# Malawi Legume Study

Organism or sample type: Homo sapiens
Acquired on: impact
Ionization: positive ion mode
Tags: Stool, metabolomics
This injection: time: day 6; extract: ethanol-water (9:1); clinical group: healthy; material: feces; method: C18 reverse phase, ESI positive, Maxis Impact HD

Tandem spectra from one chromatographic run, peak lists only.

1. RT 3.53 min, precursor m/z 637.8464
m/z | INTENSITY
89.0613 | 14
133.0867 | 18
198.1076 | 14
229.1537 | 100
230.1633 | 27
298.1750 | 16
333.1593 | 20
355.1562 | 18
358.1991 | 16
584.3138 | 19

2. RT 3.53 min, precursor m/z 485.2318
m/z | INTENSITY
165.0554 | 16
166.0845 | 12
342.1272 | 13
359.1092 | 10
359.1626 | 12
360.1443 | 100
361.1447 | 18
434.1013 | 10
439.1377 | 13
485.2331 | 17

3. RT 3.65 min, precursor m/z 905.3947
m/z | INTENSITY
177.0546 | 4
188.1305 | 3
249.1589 | 4
289.1461 | 4
388.1096 | 4
591.2682 | 4
597.2122 | 8
753.5357 | 4
775.0678 | 4
905.3974 | 100

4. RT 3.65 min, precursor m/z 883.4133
m/z | INTENSITY
256.0590 | 13
291.0593 | 13
315.1300 | 12
323.0903 | 100
324.0933 | 32
439.1918 | 32
440.1856 | 16
617.2545 | 36
618.2455 | 17
883.4114 | 44

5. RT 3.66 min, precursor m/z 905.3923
m/z | INTENSITY
475.1921 | 3
585.3422 | 4
596.0937 | 3
597.2289 | 4
729.5250 | 3
761.0551 | 3
889.3642 | 3
901.3901 | 4
903.3917 | 9
905.4016 | 100

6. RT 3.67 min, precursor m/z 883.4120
m/z | INTENSITY
250.1437 | 17
291.0642 | 25
323.0929 | 100
422.1646 | 16
439.1848 | 17
617.2502 | 28
694.2696 | 15
810.2714 | 15
821.1130 | 15
883.4198 | 65

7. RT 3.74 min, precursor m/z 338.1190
m/z | INTENSITY
89.1097 | 56
103.9665 | 58
109.0911 | 54
125.0840 | 54
207.1170 | 61
246.9146 | 58
265.0173 | 68
300.0892 | 56
317.2025 | 59
336.2244 | 100

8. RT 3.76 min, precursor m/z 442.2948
m/z | INTENSITY
137.0625 | 10
158.0882 | 9
165.0755 | 8
166.0610 | 11
191.0269 | 9
214.8886 | 8
246.0554 | 9
325.1570 | 7
329.0731 | 8
442.2957 | 100

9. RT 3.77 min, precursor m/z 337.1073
m/z | INTENSITY
153.0562 | 5
166.0903 | 8
174.1250 | 6
260.1240 | 5
285.1389 | 5
293.0979 | 5
307.1325 | 5
314.1721 | 5
324.1534 | 10
337.1051 | 100

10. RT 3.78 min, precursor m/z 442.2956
m/z | INTENSITY
124.0754 | 7
164.0779 | 11
325.1110 | 8
358.2159 | 9
374.9977 | 9
385.7263 | 8
405.7805 | 8
415.6840 | 8
436.8814 | 8
442.2947 | 100

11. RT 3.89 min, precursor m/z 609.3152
m/z | INTENSITY
180.1005 | 45
181.1023 | 19
197.1386 | 9
303.1700 | 100
304.1824 | 11
361.1923 | 8
454.9438 | 9
484.2402 | 19
485.2458 | 10
609.3192 | 17

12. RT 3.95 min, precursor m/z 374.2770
m/z | INTENSITY
145.0996 | 13
159.1189 | 8
161.1355 | 10
171.1218 | 8
173.1279 | 7
247.1663 | 8
337.2472 | 8
355.2646 | 100
356.2669 | 17
357.2736 | 11

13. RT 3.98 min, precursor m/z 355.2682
m/z | INTENSITY
81.0717 | 83
97.1020 | 68
119.0908 | 68
131.0872 | 100
146.1072 | 66
159.1213 | 85
213.1673 | 63
241.1971 | 80
261.1860 | 69
306.1552 | 80

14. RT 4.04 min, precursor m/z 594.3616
m/z | INTENSITY
89.0586 | 12
133.0851 | 10
164.0714 | 8
343.1664 | 100
344.1702 | 34
348.2015 | 5
466.2265 | 9
467.2318 | 6
591.3162 | 74
592.3235 | 28

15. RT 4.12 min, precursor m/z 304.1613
m/z | INTENSITY
124.0783 | 25
125.0833 | 10
126.0928 | 6
148.0762 | 100
149.0813 | 21
166.0851 | 24
180.1066 | 9
273.1598 | 24
274.1643 | 11
291.1720 | 15

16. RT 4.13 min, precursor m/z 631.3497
m/z | INTENSITY
124.0853 | 23
309.1614 | 23
365.1885 | 23
381.1517 | 35
383.2033 | 40
447.2497 | 23
506.2644 | 78
507.2681 | 37
629.2919 | 73
631.3455 | 100

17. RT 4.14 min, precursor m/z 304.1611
m/z | INTENSITY
148.0754 | 100
149.0819 | 11
166.0864 | 44
180.1019 | 20
215.1171 | 13
243.1465 | 51
244.1528 | 29
257.1635 | 13
273.1578 | 28
291.1749 | 29

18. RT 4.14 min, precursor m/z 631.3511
m/z | INTENSITY
309.1559 | 16
313.1508 | 19
327.1861 | 10
381.1416 | 10
383.1948 | 19
506.2646 | 98
507.2656 | 20
508.2859 | 11
629.3029 | 29
631.3528 | 100

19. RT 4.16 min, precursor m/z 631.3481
m/z | INTENSITY
203.0880 | 8
309.1671 | 9
310.1693 | 10
344.1726 | 8
381.1917 | 8
383.2001 | 29
506.2686 | 44
507.2638 | 15
629.3016 | 11
631.3476 | 100

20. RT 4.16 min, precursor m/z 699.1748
m/z | INTENSITY
80.0533 | 27
89.0580 | 73
124.0818 | 33
133.0868 | 100
155.1015 | 22
177.1141 | 60
199.1263 | 33
212.1373 | 22
221.1400 | 57
265.1668 | 21

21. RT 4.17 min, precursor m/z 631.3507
m/z | INTENSITY
251.0799 | 12
309.1666 | 16
339.1665 | 18
341.1885 | 16
383.1970 | 30
434.2476 | 14
506.2640 | 67
507.2714 | 22
629.2913 | 13
631.3517 | 100

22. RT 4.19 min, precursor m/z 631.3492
m/z | INTENSITY
309.1558 | 17
339.1698 | 12
369.1896 | 15
383.1955 | 33
506.2633 | 66
507.2608 | 28
617.1539 | 12
619.9501 | 12
629.3411 | 13
631.3514 | 100

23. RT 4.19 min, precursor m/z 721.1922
m/z | INTENSITY
80.0533 | 42
89.0585 | 54
102.0678 | 34
117.0910 | 21
124.0792 | 18
133.0848 | 41
166.0898 | 38
177.1125 | 100
199.1264 | 37
221.1362 | 40

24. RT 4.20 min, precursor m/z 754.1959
m/z | INTENSITY
80.0530 | 28
89.0587 | 56
124.0838 | 29
133.0859 | 100
155.0960 | 22
166.0924 | 22
177.1137 | 56
221.1404 | 40
243.1519 | 31
265.1641 | 38

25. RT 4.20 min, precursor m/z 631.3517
m/z | INTENSITY
133.0842 | 53
144.0780 | 31
166.0962 | 27
177.1113 | 29
188.1044 | 27
236.1307 | 27
506.2640 | 83
507.2655 | 28
619.9400 | 30
631.3481 | 100

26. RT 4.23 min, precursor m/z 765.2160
m/z | INTENSITY
89.0579 | 71
102.0675 | 26
124.0793 | 21
133.0853 | 100
146.0902 | 19
175.0999 | 15
177.1116 | 29
199.1014 | 18
221.1404 | 18
287.1777 | 32

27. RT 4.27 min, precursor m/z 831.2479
m/z | INTENSITY
89.0597 | 82
102.0658 | 42
124.0804 | 26
133.0836 | 67
168.1063 | 28
177.1109 | 100
221.1387 | 48
243.1522 | 34
265.1650 | 21
309.1940 | 20

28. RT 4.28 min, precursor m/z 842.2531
m/z | INTENSITY
89.0580 | 80
117.0910 | 25
124.0829 | 24
133.0846 | 100
168.1084 | 17
177.1124 | 67
188.1040 | 20
221.1374 | 17
232.1298 | 17
265.1619 | 31

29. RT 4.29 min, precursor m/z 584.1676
m/z | INTENSITY
80.0533 | 18
89.0583 | 85
102.0666 | 33
124.0802 | 35
133.0852 | 100
146.0939 | 23
166.0890 | 20
168.1070 | 21
177.1111 | 56
221.1373 | 18

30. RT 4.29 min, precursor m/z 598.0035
m/z | INTENSITY
80.0531 | 19
89.0588 | 82
124.0798 | 32
133.0849 | 100
144.0762 | 38
166.0901 | 45
177.1118 | 76
188.1035 | 52
210.1141 | 29
375.1977 | 18

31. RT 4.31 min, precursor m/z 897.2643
m/z | INTENSITY
89.0576 | 54
124.0817 | 17
133.0852 | 100
166.0894 | 10
177.1106 | 42
190.1170 | 14
221.1389 | 32
441.2672 | 11
473.0832 | 10
897.2634 | 19

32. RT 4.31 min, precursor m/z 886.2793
m/z | INTENSITY
89.0583 | 100
102.0659 | 47
124.0790 | 32
133.0869 | 66
168.1044 | 32
177.1072 | 48
190.1182 | 20
212.1350 | 23
221.1364 | 77
265.1622 | 47

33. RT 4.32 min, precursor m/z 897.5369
m/z | INTENSITY
87.0420 | 30
89.0584 | 100
102.0636 | 22
117.0896 | 38
124.0801 | 27
133.0831 | 96
177.1086 | 69
199.1230 | 40
221.1343 | 32
243.1463 | 28

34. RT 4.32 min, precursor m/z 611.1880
m/z | INTENSITY
80.0533 | 21
89.0579 | 83
102.0665 | 32
124.0791 | 45
133.0845 | 100
146.0936 | 26
155.0979 | 22
177.1103 | 70
188.1021 | 22
221.1373 | 31

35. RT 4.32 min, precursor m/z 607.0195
m/z | INTENSITY
89.0580 | 84
102.0667 | 35
124.0792 | 44
133.0844 | 100
146.0929 | 36
155.0976 | 25
168.1057 | 22
177.1107 | 64
199.1244 | 23
221.1360 | 28

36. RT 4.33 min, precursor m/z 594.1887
m/z | INTENSITY
80.0531 | 25
89.0578 | 100
102.0658 | 46
124.0788 | 52
133.0851 | 73
146.0937 | 30
155.0977 | 26
177.1095 | 61
221.1354 | 22
343.1639 | 27

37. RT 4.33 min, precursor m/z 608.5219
m/z | INTENSITY
80.0536 | 23
89.0581 | 92
102.0661 | 39
124.0791 | 52
133.0847 | 100
146.0931 | 29
155.0978 | 22
177.1099 | 50
199.1235 | 16
221.1355 | 27

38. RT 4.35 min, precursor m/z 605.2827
m/z | INTENSITY
80.0515 | 22
87.0422 | 20
89.0579 | 82
102.0658 | 31
124.0779 | 43
133.0836 | 100
146.0928 | 27
155.0965 | 32
177.1094 | 58
289.1479 | 21

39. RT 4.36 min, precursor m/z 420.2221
m/z | INTENSITY
130.0635 | 29
166.0822 | 23
180.0977 | 5
234.1073 | 4
235.1193 | 8
280.1186 | 6
291.1653 | 23
295.1388 | 100
296.1415 | 20
303.1644 | 7

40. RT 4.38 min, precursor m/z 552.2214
m/z | INTENSITY
89.0574 | 55
124.0785 | 33
133.0835 | 79
155.0968 | 29
177.1092 | 46
413.2312 | 42
493.1842 | 29
511.1965 | 38
529.2047 | 100
530.2093 | 30

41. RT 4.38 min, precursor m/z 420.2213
m/z | INTENSITY
130.0645 | 19
166.0838 | 28
180.0991 | 9
235.1178 | 8
291.1644 | 10
292.1748 | 5
295.1392 | 100
296.1418 | 24
303.1595 | 5
357.2776 | 5

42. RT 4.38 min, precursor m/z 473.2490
m/z | INTENSITY
147.1152 | 6
149.1267 | 9
161.1309 | 7
175.1439 | 6
195.1347 | 6
201.1605 | 7
275.1974 | 6
357.2735 | 100
358.2769 | 33
375.2824 | 18

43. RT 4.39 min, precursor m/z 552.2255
m/z | INTENSITY
89.0584 | 25
133.0835 | 22
177.1115 | 18
395.2206 | 17
413.2331 | 47
431.2470 | 21
493.1947 | 22
511.2009 | 39
529.2091 | 100
530.2137 | 20

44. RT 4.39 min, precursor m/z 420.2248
m/z | INTENSITY
130.0631 | 18
166.0851 | 22
180.1001 | 4
221.1010 | 4
222.1113 | 5
235.1261 | 8
236.1287 | 5
291.1689 | 13
295.1428 | 100
296.1460 | 24

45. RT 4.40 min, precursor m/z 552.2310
m/z | INTENSITY
89.0591 | 13
133.0861 | 10
395.2239 | 12
413.2371 | 23
431.2448 | 12
493.1960 | 14
511.2036 | 28
512.2053 | 8
529.2143 | 100
530.2181 | 28

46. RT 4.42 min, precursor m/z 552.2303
m/z | INTENSITY
89.0583 | 12
133.0858 | 11
395.2263 | 12
413.2383 | 21
431.2480 | 15
493.1942 | 11
511.2030 | 23
529.2136 | 100
530.2198 | 23
531.2138 | 11

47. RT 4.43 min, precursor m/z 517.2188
m/z | INTENSITY
80.0535 | 21
131.0524 | 12
133.0834 | 17
142.9381 | 100
317.1566 | 13
340.2944 | 14
357.2857 | 16
373.2961 | 12
432.7397 | 12
517.2206 | 82

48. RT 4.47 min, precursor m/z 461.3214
m/z | INTENSITY
143.0839 | 13
320.1063 | 9
323.1229 | 14
327.2317 | 10
393.4145 | 16
416.8658 | 10
421.7295 | 14
423.0223 | 9
443.1797 | 14
461.3233 | 100

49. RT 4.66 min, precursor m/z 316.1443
m/z | INTENSITY
124.0767 | 11
149.0585 | 8
180.1021 | 100
181.1061 | 7
196.0641 | 6
204.0344 | 6
222.0438 | 14
240.0524 | 26
258.0649 | 21
303.1728 | 29

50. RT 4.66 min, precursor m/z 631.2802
m/z | INTENSITY
180.1017 | 16
258.0664 | 9
303.1724 | 10
329.1196 | 15
347.1264 | 39
348.1342 | 8
365.1379 | 35
366.1374 | 11
400.1359 | 8
631.2794 | 100

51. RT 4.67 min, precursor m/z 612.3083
m/z | INTENSITY
180.1025 | 37
202.0840 | 45
303.1721 | 36
313.1526 | 100
314.1534 | 14
325.1528 | 47
347.1270 | 13
365.1395 | 14
490.2310 | 10
593.3336 | 9

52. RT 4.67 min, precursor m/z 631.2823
m/z | INTENSITY
180.1027 | 23
240.0573 | 14
303.1727 | 16
329.1154 | 10
347.1293 | 28
365.1362 | 29
377.1297 | 10
401.1397 | 10
508.2071 | 13
631.2800 | 100

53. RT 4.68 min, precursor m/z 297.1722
m/z | INTENSITY
110.0593 | 15
124.0748 | 14
125.0834 | 24
126.0903 | 31
131.0742 | 37
154.0752 | 64
164.0711 | 16
166.0872 | 100
180.1016 | 69
235.1298 | 21

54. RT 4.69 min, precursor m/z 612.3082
m/z | INTENSITY
146.0582 | 10
180.1029 | 38
202.0835 | 53
303.1693 | 33
304.1790 | 12
313.1530 | 100
314.1556 | 11
325.1528 | 45
365.1396 | 13
593.3307 | 11

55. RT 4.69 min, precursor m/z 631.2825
m/z | INTENSITY
180.1027 | 13
222.0477 | 14
254.0686 | 13
303.1691 | 18
329.1176 | 12
347.1274 | 54
348.1354 | 12
365.1378 | 56
401.1363 | 12
631.2798 | 100

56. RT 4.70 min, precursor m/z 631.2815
m/z | INTENSITY
133.0851 | 11
180.1026 | 12
204.0326 | 11
303.1666 | 11
329.1154 | 15
347.1270 | 27
348.1331 | 11
365.1391 | 45
508.2111 | 16
631.2772 | 100

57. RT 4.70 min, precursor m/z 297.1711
m/z | INTENSITY
124.0764 | 27
126.0905 | 52
131.0723 | 32
154.0748 | 25
164.0704 | 15
166.0868 | 100
180.1025 | 63
235.1312 | 35
271.1449 | 15
291.1703 | 14

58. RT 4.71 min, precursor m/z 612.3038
m/z | INTENSITY
146.0562 | 16
180.0999 | 37
202.0862 | 53
303.1740 | 37
313.1538 | 100
314.1595 | 22
325.1512 | 57
365.1406 | 18
413.2392 | 17
511.2043 | 23

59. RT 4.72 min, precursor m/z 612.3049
m/z | INTENSITY
190.0844 | 22
202.0827 | 39
303.1741 | 32
313.1542 | 100
325.1545 | 40
395.2317 | 27
413.2408 | 44
493.1966 | 28
511.2002 | 43
529.2158 | 35

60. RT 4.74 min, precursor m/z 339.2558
m/z | INTENSITY
180.1046 | 52
181.1109 | 13
211.1472 | 11
240.0565 | 12
254.1270 | 10
258.0614 | 12
279.0880 | 10
282.7512 | 15
337.0265 | 14
337.1071 | 100

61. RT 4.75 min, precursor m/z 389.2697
m/z | INTENSITY
135.1232 | 10
190.9707 | 9
226.9169 | 10
303.1714 | 13
346.2160 | 11
347.0246 | 9
364.0375 | 11
364.2150 | 15
372.2613 | 17
389.2644 | 100

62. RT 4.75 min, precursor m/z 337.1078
m/z | INTENSITY
180.1011 | 73
196.0674 | 20
217.1413 | 9
222.0451 | 10
240.0523 | 9
303.1724 | 44
304.1745 | 16
316.1424 | 43
327.9716 | 7
337.1053 | 100

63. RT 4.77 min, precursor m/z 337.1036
m/z | INTENSITY
124.0758 | 16
180.1032 | 9
181.1069 | 7
222.0371 | 9
258.0625 | 9
303.1703 | 21
316.1434 | 17
335.2310 | 9
335.2682 | 7
337.1054 | 100

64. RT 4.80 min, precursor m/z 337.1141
m/z | INTENSITY
180.1039 | 98
198.0805 | 70
222.0447 | 62
240.0540 | 75
291.0852 | 52
303.1740 | 100
310.9980 | 52
316.1418 | 90
334.1665 | 51
335.2732 | 79

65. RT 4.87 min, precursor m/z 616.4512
m/z | INTENSITY
182.9692 | 45
245.9388 | 100
289.9439 | 51
393.9810 | 45
395.2266 | 49
413.2387 | 62
415.9728 | 50
475.9930 | 83
511.2079 | 94
540.0165 | 65

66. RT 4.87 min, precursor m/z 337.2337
m/z | INTENSITY
168.0960 | 46
180.1019 | 100
240.0610 | 49
277.1598 | 43
282.1127 | 81
292.0189 | 42
296.1186 | 43
303.1634 | 42
331.2382 | 66
335.2541 | 42

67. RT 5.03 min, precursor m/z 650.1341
m/z | INTENSITY
327.0813 | 15
329.0812 | 20
346.0246 | 19
348.0309 | 30
454.0938 | 85
455.0979 | 14
456.0849 | 100
457.0896 | 27
458.0859 | 23
648.1270 | 33

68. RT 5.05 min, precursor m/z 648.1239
m/z | INTENSITY
327.0840 | 18
346.0303 | 29
348.0339 | 19
349.0327 | 12
454.0935 | 58
455.0912 | 23
456.0840 | 100
457.0892 | 21
458.0800 | 21
648.1330 | 53

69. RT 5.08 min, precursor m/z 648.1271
m/z | INTENSITY
346.0374 | 51
347.0363 | 13
348.0278 | 28
376.0804 | 13
384.9977 | 17
454.0888 | 79
455.0912 | 40
456.0837 | 100
457.0997 | 23
648.1333 | 100

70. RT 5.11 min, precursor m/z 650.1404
m/z | INTENSITY
292.1131 | 17
327.0769 | 16
346.0381 | 18
348.0317 | 16
377.0656 | 18
454.0883 | 90
455.1051 | 24
456.0850 | 100
458.0897 | 42
648.1262 | 43

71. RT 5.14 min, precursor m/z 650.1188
m/z | INTENSITY
328.0870 | 16
346.0302 | 41
347.0340 | 21
348.0327 | 35
454.0889 | 56
455.0941 | 30
456.0903 | 100
457.0904 | 26
458.0865 | 36
648.1400 | 47

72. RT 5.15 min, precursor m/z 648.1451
m/z | INTENSITY
89.0609 | 21
327.0822 | 22
340.0905 | 21
346.0334 | 37
348.0260 | 31
418.1238 | 21
454.0901 | 100
456.0869 | 87
457.0983 | 25
458.0861 | 22

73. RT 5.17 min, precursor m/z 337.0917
m/z | INTENSITY
168.8696 | 83
180.2300 | 89
241.1974 | 65
285.1139 | 65
297.0018 | 70
315.1517 | 72
319.1845 | 85
331.0025 | 72
332.2180 | 100
335.2140 | 94

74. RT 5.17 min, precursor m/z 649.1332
m/z | INTENSITY
276.0954 | 17
327.0851 | 22
346.0308 | 73
348.0321 | 34
454.0897 | 100
455.0968 | 35
456.0841 | 96
457.0931 | 32
458.0804 | 57
649.1354 | 31

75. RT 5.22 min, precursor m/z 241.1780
m/z | INTENSITY
171.0286 | 5
171.1268 | 5
179.9442 | 4
186.9776 | 5
196.9911 | 4
197.0135 | 6
219.0051 | 4
223.1929 | 4
232.0588 | 8
241.1778 | 100

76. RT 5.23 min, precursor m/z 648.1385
m/z | INTENSITY
327.0863 | 19
346.0291 | 51
347.0287 | 18
348.0356 | 32
350.0291 | 16
449.2598 | 16
454.0893 | 88
456.0885 | 81
458.0866 | 24
648.1351 | 100

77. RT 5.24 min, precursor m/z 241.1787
m/z | INTENSITY
105.0366 | 8
141.0150 | 11
144.0901 | 8
191.1245 | 11
198.8981 | 10
198.9836 | 9
219.1422 | 12
223.2084 | 8
231.0443 | 9
241.1797 | 100

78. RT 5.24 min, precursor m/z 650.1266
m/z | INTENSITY
346.0321 | 50
347.0326 | 24
348.0284 | 46
454.0895 | 70
455.0937 | 39
456.0888 | 100
457.0920 | 22
458.0809 | 26
648.1304 | 79
650.1298 | 63

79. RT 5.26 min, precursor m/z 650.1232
m/z | INTENSITY
346.0317 | 55
347.0387 | 38
348.0230 | 35
349.0316 | 27
454.0881 | 100
456.0848 | 68
457.0864 | 48
458.0935 | 44
648.1295 | 75
650.1264 | 85

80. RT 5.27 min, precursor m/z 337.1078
m/z | INTENSITY
148.9469 | 54
165.0076 | 44
170.9880 | 48
180.1068 | 48
199.1208 | 65
254.1395 | 48
280.9413 | 46
286.1349 | 57
313.1571 | 57
335.2241 | 100

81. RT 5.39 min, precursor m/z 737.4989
m/z | INTENSITY
118.0803 | 6
168.1095 | 7
308.1484 | 9
543.7568 | 8
602.5525 | 6
605.3281 | 8
657.0353 | 6
659.0773 | 8
734.8884 | 7
737.5003 | 100

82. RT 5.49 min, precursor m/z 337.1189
m/z | INTENSITY
159.0018 | 60
176.0290 | 40
183.0158 | 49
204.0534 | 51
266.0804 | 40
315.0314 | 47
317.2592 | 57
321.1071 | 100
331.2063 | 38
334.9406 | 51

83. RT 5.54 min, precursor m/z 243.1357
m/z | INTENSITY
112.0542 | 11
118.9135 | 10
132.9581 | 10
133.9909 | 9
161.0094 | 9
162.0096 | 8
201.0054 | 7
203.0060 | 11
224.0519 | 7
243.1388 | 100

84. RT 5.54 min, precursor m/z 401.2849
m/z | INTENSITY
109.1047 | 13
123.0838 | 9
131.9761 | 9
133.1040 | 11
251.1197 | 11
293.2086 | 9
294.1871 | 12
339.1285 | 10
383.1149 | 13
401.2873 | 100

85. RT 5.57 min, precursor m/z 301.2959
m/z | INTENSITY
96.0910 | 6
97.1035 | 6
149.1347 | 7
180.1013 | 7
253.2710 | 7
282.2786 | 100
283.2754 | 12
283.3087 | 8
284.3051 | 10
295.0806 | 6

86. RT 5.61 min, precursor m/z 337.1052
m/z | INTENSITY
89.0591 | 6
134.0880 | 6
205.0922 | 8
240.0554 | 6
292.9007 | 7
292.9890 | 8
314.0071 | 6
327.9783 | 7
335.2014 | 8
337.1064 | 100

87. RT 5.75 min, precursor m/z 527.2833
m/z | INTENSITY
106.0520 | 9
142.9403 | 100
148.0771 | 14
173.0203 | 11
302.1452 | 11
341.3106 | 21
342.3107 | 19
440.1238 | 10
462.5216 | 12
478.2809 | 10

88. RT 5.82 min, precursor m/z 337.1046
m/z | INTENSITY
125.0199 | 6
159.1170 | 4
176.1641 | 12
232.9854 | 6
236.1081 | 5
295.0082 | 5
309.2029 | 5
315.1479 | 7
321.2496 | 5
337.1064 | 100

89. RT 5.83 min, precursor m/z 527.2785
m/z | INTENSITY
106.0508 | 10
107.0496 | 7
133.0949 | 8
142.9387 | 100
160.9509 | 9
341.3082 | 24
409.2094 | 7
421.2695 | 9
473.8625 | 7
510.3143 | 17

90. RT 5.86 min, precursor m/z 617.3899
m/z | INTENSITY
245.9360 | 28
247.9338 | 23
277.0886 | 17
287.9492 | 23
331.9567 | 19
413.9785 | 18
455.9871 | 22
540.0069 | 53
558.0157 | 26
617.3851 | 100

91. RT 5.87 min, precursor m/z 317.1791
m/z | INTENSITY
93.0091 | 11
105.0242 | 10
147.0320 | 14
149.0615 | 17
167.0217 | 14
184.0511 | 100
189.1134 | 9
192.1082 | 9
315.0229 | 10
317.1784 | 16

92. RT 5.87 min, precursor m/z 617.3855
m/z | INTENSITY
245.9405 | 60
247.9340 | 76
289.9390 | 42
311.9497 | 43
331.9543 | 100
351.9579 | 45
393.9688 | 47
413.9795 | 78
540.0067 | 66
558.0155 | 50

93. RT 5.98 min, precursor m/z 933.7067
m/z | INTENSITY
261.1033 | 9
319.1953 | 10
337.2061 | 44
338.2105 | 7
355.2159 | 93
356.2200 | 14
373.2285 | 13
635.4554 | 100
636.4582 | 38
637.4635 | 7

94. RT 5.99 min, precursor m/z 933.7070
m/z | INTENSITY
243.0926 | 7
319.1947 | 8
337.2048 | 29
343.2178 | 12
355.2166 | 100
356.2134 | 16
373.2304 | 12
635.4583 | 96
636.4609 | 59
637.4716 | 15

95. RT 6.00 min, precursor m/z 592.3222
m/z | INTENSITY
124.0771 | 6
180.1015 | 26
299.1413 | 34
300.1420 | 6
301.1555 | 100
302.1551 | 20
303.1697 | 35
343.1648 | 8
466.2351 | 7
592.3263 | 8

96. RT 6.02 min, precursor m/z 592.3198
m/z | INTENSITY
180.1022 | 27
181.1033 | 5
273.1621 | 5
299.1397 | 19
301.1551 | 100
302.1582 | 21
303.1708 | 30
304.1731 | 5
466.2286 | 8
592.3210 | 7

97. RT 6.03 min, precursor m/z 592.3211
m/z | INTENSITY
180.1022 | 24
273.1599 | 5
299.1382 | 17
301.1547 | 100
302.1584 | 26
303.1702 | 41
304.1737 | 8
343.1668 | 7
466.2315 | 12
592.3174 | 10

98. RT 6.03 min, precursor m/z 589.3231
m/z | INTENSITY
180.1037 | 38
273.1589 | 5
299.1403 | 23
300.1428 | 5
301.1555 | 100
302.1605 | 12
303.1695 | 34
304.1724 | 4
343.1628 | 4
466.2374 | 8

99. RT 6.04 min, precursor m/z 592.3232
m/z | INTENSITY
180.1027 | 28
181.1049 | 5
273.1565 | 4
299.1398 | 15
301.1552 | 100
302.1582 | 20
303.1701 | 37
304.1769 | 8
466.2371 | 11
592.3212 | 7

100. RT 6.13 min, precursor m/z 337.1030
m/z | INTENSITY
124.0743 | 7
240.0535 | 7
254.0715 | 9
275.1566 | 7
289.1649 | 10
294.7028 | 8
301.1618 | 9
316.1393 | 6
335.2173 | 14
337.1035 | 100
